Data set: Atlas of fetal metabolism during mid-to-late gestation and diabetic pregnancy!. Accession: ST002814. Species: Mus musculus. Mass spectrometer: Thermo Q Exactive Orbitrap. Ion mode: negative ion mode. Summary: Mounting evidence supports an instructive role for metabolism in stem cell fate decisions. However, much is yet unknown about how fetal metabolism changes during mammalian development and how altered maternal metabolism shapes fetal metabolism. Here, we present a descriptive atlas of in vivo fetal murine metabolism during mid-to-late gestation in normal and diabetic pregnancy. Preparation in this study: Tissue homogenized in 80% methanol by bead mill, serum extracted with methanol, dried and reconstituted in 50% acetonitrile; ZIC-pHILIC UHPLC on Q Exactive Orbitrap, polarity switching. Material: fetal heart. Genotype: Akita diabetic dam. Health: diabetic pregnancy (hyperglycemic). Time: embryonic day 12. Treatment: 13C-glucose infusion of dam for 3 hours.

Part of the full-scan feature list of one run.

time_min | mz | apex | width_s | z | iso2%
22.09 | 258.8803 | 9.9e3 | 45 | - | -
22.09 | 91.0290 | 9.5e3 | 34 | - | -
22.15 | 120.9706 | 1.8e5 | 278 | - | -
22.15 | 250.9465 | 1.7e5 | 182 | - | -
22.15 | 194.9629 | 2.9e4 | 152 | - | -
22.15 | 192.9741 | 1.7e4 | 155 | - | -
22.15 | 328.8861 | 1.2e4 | 166 | - | -
22.15 | 212.9738 | 1.1e4 | 145 | - | -
22.21 | 288.0690 | 3.2e4 | 172 | - | -
22.21 | 234.9314 | 2.5e4 | 152 | - | -
22.21 | 166.0601 | 1.5e4 | 24 | - | -
22.21 | 268.9189 | 1.5e4 | 138 | - | -
22.21 | 184.9353 | 1.4e4 | 52 | - | -
22.26 | 154.9705 | 5.0e4 | 152 | - | -
22.26 | 182.9792 | 3.5e4 | 31 | - | -
22.26 | 245.9763 | 1.7e4 | 240 | - | -
22.26 | 266.0370 | 1.5e4 | 131 | - | -
22.26 | 306.0796 | 1.3e4 | 113 | - | -
22.33 | 251.9459 | 1.9e4 | 172 | - | -
22.33 | 192.9179 | 1.7e4 | 155 | - | -
22.33 | 366.0456 | 1.3e4 | 164 | - | -
22.33 | 152.9255 | 1.2e4 | 148 | - | -
22.38 | 168.9595 | 6.1e4 | 152 | - | -
22.38 | 154.9581 | 5.3e4 | 175 | - | -
22.38 | 232.9357 | 1.0e4 | 147 | - | -
22.44 | 96.9585 | 1.7e4 | 199 | - | -
22.50 | 243.9793 | 4.9e4 | 389 | - | -
22.50 | 74.9922 | 3.8e4 | 186 | - | -
22.50 | 184.9521 | 3.2e4 | 162 | - | -
22.50 | 190.9174 | 1.9e4 | 137 | - | -
22.50 | 198.9161 | 1.7e4 | 134 | - | -
22.50 | 112.9343 | 1.3e4 | 151 | - | -
22.50 | 142.9615 | 1.2e4 | 158 | - | -
22.55 | 176.9344 | 7.4e4 | 130 | - | -
22.55 | 134.9595 | 4.6e4 | 179 | - | -
22.55 | 240.0210 | 1.7e4 | 127 | - | -
22.55 | 187.0958 | 1.1e4 | 197 | - | -
22.61 | 90.9697 | 2.4e5 | 183 | - | -
22.61 | 114.9499 | 5.5e4 | 182 | - | -
22.61 | 256.8894 | 2.6e4 | 134 | - | -
